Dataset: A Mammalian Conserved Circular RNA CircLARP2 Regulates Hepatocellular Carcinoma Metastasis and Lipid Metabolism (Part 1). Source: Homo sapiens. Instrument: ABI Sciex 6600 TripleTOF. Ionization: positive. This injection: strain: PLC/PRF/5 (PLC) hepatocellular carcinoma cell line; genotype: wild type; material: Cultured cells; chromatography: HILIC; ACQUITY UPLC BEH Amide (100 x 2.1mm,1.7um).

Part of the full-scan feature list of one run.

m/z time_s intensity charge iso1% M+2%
1563.1524 585 4.6e6 - - -
712.4866 585 4.4e6 - - -
702.5417 585 1.4e7 1 34 -
880.5900 585 6.4e6 1 63 -
779.5769 585 6.2e6 - - -
730.5709 586 1.4e7 1 55 -
863.5623 586 4.4e6 - - -
1474.1158 587 2.6e7 1 99 47
1448.1030 587 2.1e7 1 96 49
1480.0296 587 1.1e7 1 76 -
313.2727 587 4.7e6 - - -
1456.0325 588 1.6e7 1 99 46
1498.0832 588 1.5e7 - - -
1525.1054 588 1.4e7 1 66 -
1482.1333 588 1.3e7 1 101 55
1500.0950 588 1.1e7 - - -
1380.0774 588 7.5e6 1 86 -
1406.0218 588 6.7e6 - - -
802.5717 588 5.8e6 - - -
728.5562 588 5.8e6 - - -
730.5375 588 3.5e6 - - -
704.5792 588 6.7e6 - - -
1534.1098 588 2.7e6 - - -
1577.1683 589 2.2e7 1 58 23
1584.1622 589 9.9e6 1 72 44
814.5690 589 6.8e6 1 52 -
1422.0832 589 6.3e6 1 106 58
1480.1210 589 5.3e6 - - -
712.5230 589 5.0e6 - - -
1460.0620 589 2.8e6 - - -
1432.0317 590 1.1e7 1 78 36
1410.0844 590 8.9e6 1 87 54
1501.1013 590 7.7e6 1 53 -
1506.0440 590 6.3e6 1 83 -
1452.0964 590 5.6e6 - - -
1407.0310 590 5.1e6 - - -
653.5490 591 1.5e7 1 44 -
778.5358 591 7.1e6 1 48 -
1610.1847 591 6.0e6 1 100 -
1436.0922 591 5.7e6 - - -
1440.0976 591 4.0e6 - - -
430.3792 591 3.6e6 - - -
280.2628 591 3.6e6 - - -
1482.0384 591 1.8e7 1 97 44
1478.1132 591 1.4e7 - - -
889.5772 591 9.6e6 1 38 -
906.6044 591 9.5e6 1 56 -
756.5872 591 7.4e6 - - -
1558.1182 591 5.1e6 1 94 -
1486.0885 591 4.8e6 1 105 -
1532.0620 592 8.7e6 - - -
1222.8470 592 7.8e6 1 105 -
1467.1155 592 5.4e6 - - -
1528.1384 592 2.9e6 - - -
339.2887 593 5.7e6 - - -
840.5863 593 5.4e6 - - -
1406.0938 593 2.7e6 - - -
1603.1836 594 8.3e6 - - -
1585.1582 594 7.1e6 - - -
1504.1298 594 1.7e7 1 94 -
651.5329 594 1.6e7 1 40 -
1524.1252 594 1.2e7 - - -
1436.1049 594 1.0e7 1 81 -
1534.1517 594 1.0e7 1 74 -
738.5384 594 7.9e6 1 58 -
1466.1123 594 6.6e6 - - -
617.5489 594 3.7e6 - - -
1500.1346 595 2.1e7 1 93 48
1432.1107 595 1.2e7 1 113 -
1526.1376 595 7.6e6 1 67 -
736.5262 595 6.6e6 1 58 -
1554.1467 595 5.4e6 1 83 -
1567.1535 595 3.8e6 - - -
1482.1261 596 2.1e7 1 79 48
1551.1514 596 1.8e7 1 60 -
1408.1073 596 8.1e6 1 61 -
801.6468 596 2.7e6 - - -
641.5485 597 6.8e6 - - -
1515.0818 597 1.1e7 - - -
1458.1215 597 7.1e6 - - -
1534.1275 597 6.7e6 - - -
705.5590 597 4.6e6 - - -
1438.1175 599 1.8e7 1 79 37
1466.0742 599 7.2e6 - - -
1464.0411 600 1.3e7 1 86 -
1533.1087 600 1.2e7 - - -
1558.1511 600 9.5e6 1 85 56
770.5081 600 9.5e6 - - -
266.2837 600 9.5e6 - - -
785.6305 600 4.4e6 - - -
438.2972 600 3.2e6 - - -
1508.1366 601 1.1e7 1 90 -
354.2785 601 4.4e6 - - -
1518.1496 601 2.3e7 1 99 -
508.2814 601 2.1e7 1 25 -
1541.1081 601 1.5e7 - - -
1459.1245 601 5.5e6 - - -
1585.1718 601 5.1e6 - - -
771.5100 602 5.3e6 - - -
217.9394 602 4.1e6 - - -
1520.0957 603 2.5e7 1 87 -
1522.0541 603 2.5e7 1 99 49
1491.0606 603 7.6e6 - - -
789.5542 603 2.7e6 - - -
778.5364 604 2.8e7 1 50 20
698.5102 604 7.1e6 1 38 -
1467.0905 604 7.0e6 - - -
637.5171 604 6.7e6 - - -
1488.1444 604 1.9e7 1 91 -
1564.1672 604 1.4e7 1 102 -
1546.1161 604 1.3e7 1 102 -
1556.1605 604 1.0e7 1 99 -
390.2760 604 9.8e6 1 37 -
1567.1317 604 4.4e6 1 92 -
250.2525 604 4.1e6 - - -
1544.1614 605 2.1e7 1 100 -
506.4922 605 2.0e7 1 39 -
1465.1389 605 1.2e7 1 36 -
1548.0851 605 1.1e7 1 101 55
814.5586 605 1.1e7 - - -
1516.0757 605 8.5e6 1 79 -
804.5512 605 8.3e6 1 53 -
1590.1799 605 6.5e6 1 65 -
1534.1364 605 5.0e6 - - -
806.5638 605 4.6e6 - - -
728.5207 605 3.9e6 - - -
292.2990 605 3.2e6 - - -
1434.1235 606 1.4e7 1 93 -
591.5331 606 7.3e6 1 43 -
796.5245 606 5.8e6 1 61 -
1582.1726 606 4.8e6 1 90 -
524.5025 606 4.5e6 - - -
738.5395 606 4.5e6 - - -
339.2889 606 2.5e6 - - -
540.5339 607 6.6e6 - - -
815.5630 607 6.2e6 - - -
1477.1346 607 5.5e6 - - -
795.5676 607 3.8e6 - - -
1528.1625 608 1.1e7 1 78 -
848.6152 608 8.5e6 - - -
702.5868 608 4.6e6 - - -
1560.1631 608 3.8e6 - - -
522.5238 608 3.0e6 - - -
740.5544 609 1.9e7 1 38 -
1460.1387 609 1.7e7 1 88 -
1510.1559 609 1.5e7 1 86 -
1540.1728 609 1.3e7 1 99 54
1485.1398 609 8.2e6 - - -
736.5255 609 8.1e6 - - -
643.5648 609 5.1e6 - - -
861.6669 609 4.5e6 - - -
704.5227 609 3.8e6 - - -
644.5677 609 3.7e6 - - -
805.6376 610 5.4e6 - - -
1536.1722 610 1.6e7 - - -
1515.1561 610 1.2e7 1 93 52
849.6158 610 5.3e6 - - -
536.5021 610 5.1e6 - - -
613.5167 610 3.9e6 - - -
1422.1225 610 3.8e6 - - -
832.5807 610 3.6e6 - - -
728.5581 610 2.7e6 - - -
648.4949 611 7.3e6 1 61 -
765.5575 611 3.4e6 - - -
609.5224 612 1.5e7 - - -
752.5499 612 1.2e7 - - -
816.5883 612 1.2e7 - - -
778.5681 612 5.0e6 - - -
932.6195 612 3.6e6 1 56 -
1561.1632 612 3.4e6 - - -
548.5393 612 3.2e6 - - -
1034.6959 612 3.0e6 1 88 -
1448.1342 612 2.7e6 - - -
1512.1706 613 2.8e7 1 70 -
655.5642 613 1.6e7 1 44 -
1537.1741 613 1.3e7 1 127 83
1562.1868 613 9.2e6 1 112 -
1566.1801 613 8.8e6 1 72 -
1052.7072 613 8.7e6 1 85 -
1588.1999 613 7.5e6 1 91 60
1605.1978 613 3.2e6 - - -
678.5057 613 3.0e6 - - -
740.5210 613 2.4e6 - - -
934.6340 613 9.7e6 1 58 -
341.3042 613 5.6e6 - - -
1453.1364 613 3.0e6 - - -
1522.1466 613 2.7e6 - - -
886.6312 613 2.4e6 - - -
757.5889 613 2.3e6 - - -
313.2728 613 2.0e6 - - -
1593.1975 614 2.7e6 - - -
911.5599 615 7.1e6 1 56 -
830.6033 615 1.5e7 1 55 -
1452.1325 615 3.3e6 - - -
520.5080 615 3.2e6 - - -
764.6139 616 6.9e6 - - -
1628.1942 616 4.9e6 1 93 48
1568.1726 616 4.4e6 - - -
1604.1918 616 4.3e6 - - -
651.5333 616 4.1e6 - - -
635.5390 616 2.7e6 - - -
269.2104 616 2.0e6 - - -
1577.1617 616 1.9e6 - - -
1552.1671 617 1.2e7 1 98 68
1606.1876 617 3.8e6 - - -
696.5750 617 3.7e6 - - -
1602.1807 617 3.5e6 - - -
783.5699 617 2.2e6 - - -
1578.1813 618 8.7e6 1 87 50
856.5815 618 8.5e6 1 49 -
1618.1755 618 4.8e6 1 119 -
1669.1935 618 3.8e6 - - -
547.3988 618 3.7e6 - - -
1613.0981 618 2.0e6 - - -
617.5487 618 2.7e7 1 41 8
1558.1175 618 1.0e7 1 100 64
806.5650 618 8.3e6 1 59 -
793.5557 618 7.2e6 - - -
577.5176 618 6.5e6 - - -
1497.1092 618 4.1e6 - - -
1569.1602 618 4.0e6 - - -
714.5847 618 3.7e6 - - -
894.6045 618 3.6e6 - - -
1576.1615 618 2.9e6 - - -
696.4916 618 2.6e6 - - -
652.5368 618 2.3e6 - - -
819.5703 619 3.3e6 - - -
266.2837 620 1.2e7 - - -
1442.0925 620 9.1e6 1 85 43
1620.1849 620 2.5e6 - - -
533.4919 620 1.7e7 1 53 -
1398.0295 620 1.6e7 1 84 45
746.5112 620 1.5e7 1 45 -
813.6100 620 1.1e7 - - -
1508.1031 620 9.6e6 1 93 -
1428.0388 620 9.3e6 1 87 -
311.2573 620 9.1e6 - - -
732.5824 620 8.1e6 - - -
438.2971 620 4.5e6 - - -
1466.0640 620 4.1e6 - - -
330.2785 620 3.8e6 - - -
1584.1332 620 3.7e6 1 112 91
279.2677 620 3.2e6 - - -
578.5209 620 3.0e6 - - -
1523.1299 620 2.3e6 - - -
768.5518 621 2.5e7 - - -
484.2813 621 1.3e7 1 36 -
1534.1171 621 7.3e6 1 92 -
434.2655 621 4.0e6 - - -
267.2870 622 2.4e6 - - -
613.5179 622 8.6e6 1 44 -
1424.0444 622 8.2e6 1 91 60
1454.0562 622 7.8e6 1 60 -
723.5176 622 6.8e6 - - -
1561.1351 622 4.2e6 1 53 -
1595.1781 622 2.9e6 - - -
312.2610 622 2.4e6 - - -
754.5363 623 2.4e7 1 44 -
387.2885 623 1.4e7 1 28 -
769.5555 623 1.3e7 - - -
627.5334 623 1.0e7 1 55 -
832.6197 623 8.7e6 - - -
1568.1531 623 3.8e6 - - -
621.5222 623 3.4e6 - - -
1458.0867 624 1.9e7 1 66 38
390.2759 624 9.5e6 - - -
510.2967 624 6.7e6 - - -
1526.1490 624 4.8e6 1 83 -
1480.0664 624 4.4e6 - - -
1478.1490 624 1.6e7 1 88 42
1500.0752 624 1.4e7 1 106 -
1438.1198 624 9.0e6 1 94 75
882.6039 624 6.7e6 - - -
772.5226 624 6.5e6 - - -
781.5545 624 5.4e6 - - -
1518.1331 624 5.3e6 1 79 -
1434.0885 624 5.1e6 - - -
1540.1667 624 3.9e6 - - -
639.5326 624 3.7e6 - - -
756.5485 625 1.6e7 1 31 -
833.6238 625 5.7e6 - - -
1453.1378 625 4.8e6 - - -
1477.1400 625 4.6e6 - - -
757.5903 625 4.3e6 - - -
1587.1571 625 3.4e6 - - -
1504.1650 626 1.9e7 1 76 54
1464.1340 626 1.2e7 - - -
1502.1542 626 1.1e7 1 101 -
1570.1764 626 1.1e7 1 93 50
1544.1588 626 8.6e6 1 98 -
1596.1913 626 8.1e6 1 79 -
559.5071 626 6.5e6 1 46 -
1510.1187 627 2.4e7 1 117 50
1465.1594 627 1.8e7 1 82 40
1528.1653 627 1.6e7 1 99 94
780.5519 627 9.7e6 - - -
1532.1661 627 9.2e6 1 91 -
631.5643 627 5.6e6 - - -
635.5384 627 4.0e6 - - -
861.6657 627 3.8e6 - - -
753.5861 627 3.2e6 - - -
757.6221 627 7.0e6 - - -
890.6550 627 6.7e6 - - -
1558.1775 627 4.6e6 - - -
1435.0883 627 4.3e6 - - -
548.5391 627 3.7e6 - - -
782.5650 628 2.6e7 1 53 -
1491.1847 628 2.0e7 1 110 55
1490.1433 628 1.0e7 - - -
643.5649 628 7.1e6 - - -
872.6453 628 5.1e6 - - -
1536.1350 628 4.7e6 1 144 -
1622.2065 628 3.7e6 - - -
1543.1483 629 5.7e6 - - -
783.6069 629 4.8e6 - - -
1542.1467 631 3.3e6 - - -
1525.1759 631 1.0e7 - - -
217.9359 633 5.1e6 - - -
765.5986 633 8.0e6 - - -
1467.1525 634 5.1e6 - - -
700.5261 636 2.3e7 1 38 -
1570.1748 636 9.9e6 - - -
217.9299 637 6.0e6 - - -
757.6219 637 7.5e6 - - -
1552.1287 637 2.3e7 1 104 -
1571.1800 637 1.2e7 - - -
763.5487 638 9.1e6 1 56 -
791.6116 638 5.2e6 - - -
1493.1680 638 7.6e6 - - -
791.5608 639 2.7e7 - - -
1597.1938 639 1.2e7 - - -
1584.0998 639 9.1e6 - - -
1581.1631 639 6.4e6 - - -
1531.1823 639 4.6e6 - - -
819.5710 639 8.3e6 - - -
1596.1918 640 1.5e7 - - -
742.5369 640 1.7e7 1 63 -
1622.2082 640 7.8e6 1 119 48
1556.1913 640 6.7e6 - - -
712.5260 640 6.6e6 - - -
818.5673 641 1.7e7 - - -
1519.1853 641 1.1e7 - - -
601.5179 641 7.2e6 - - -
791.6162 641 6.4e6 - - -
1512.1294 641 4.7e6 - - -
252.2680 642 3.9e6 - - -
502.4973 643 2.6e7 1 39 -
1518.1814 643 1.5e7 - - -
863.6328 643 1.1e7 1 43 -
1562.1501 643 5.3e6 1 98 -
1529.1357 643 4.5e6 - - -
282.2784 644 1.1e7 - - -
1558.1945 644 4.3e6 - - -
589.5185 644 2.3e6 - - -
490.4970 645 4.8e6 - - -
731.5426 645 3.4e6 - - -
738.5412 646 2.7e7 1 41 17
627.5335 646 1.3e7 1 47 -
1538.1434 646 5.9e6 - - -
780.5880 646 4.1e6 - - -
736.5738 646 3.7e6 - - -
1494.1622 646 3.3e6 - - -
782.6041 646 2.8e7 - - -
782.5649 646 1.9e7 - - -
772.5787 646 1.8e7 1 39 -
809.5853 646 1.7e7 - - -
764.5573 646 1.6e7 1 45 -
609.5226 646 9.4e6 - - -
742.5727 646 8.9e6 1 41 -
784.5801 646 6.9e6 - - -
806.6052 646 6.3e6 1 39 -
635.5384 646 4.5e6 - - -
494.5651 646 4.2e6 - - -
783.6405 646 3.6e6 - - -
824.5544 646 3.5e6 - - -
702.5367 646 2.5e6 - - -
1604.1978 647 2.0e7 1 112 68
1578.1811 647 1.5e7 1 82 -
1508.1620 647 1.1e7 - - -
1557.1955 647 7.9e6 - - -
1511.1215 647 4.8e6 - - -
834.6360 647 3.6e6 - - -
746.5990 647 2.5e6 - - -
752.5888 647 2.2e6 - - -
808.6199 647 1.7e7 1 33 -
840.5847 647 5.7e6 - - -
692.5210 648 2.6e7 1 39 -
844.6201 648 2.0e7 1 66 -
888.6456 648 1.9e7 1 51 -
783.6066 648 1.4e7 - - -
551.5023 648 1.3e7 1 40 -
802.5722 648 1.2e7 1 45 26
1537.1380 648 8.1e6 - - -
387.2883 648 4.6e6 - - -
793.5915 648 4.1e6 - - -
674.5098 648 3.6e6 - - -
662.5101 648 2.6e6 - - -
1534.1767 649 2.4e7 1 91 45
1598.2074 649 1.5e7 1 88 56
1509.1657 649 1.2e7 - - -
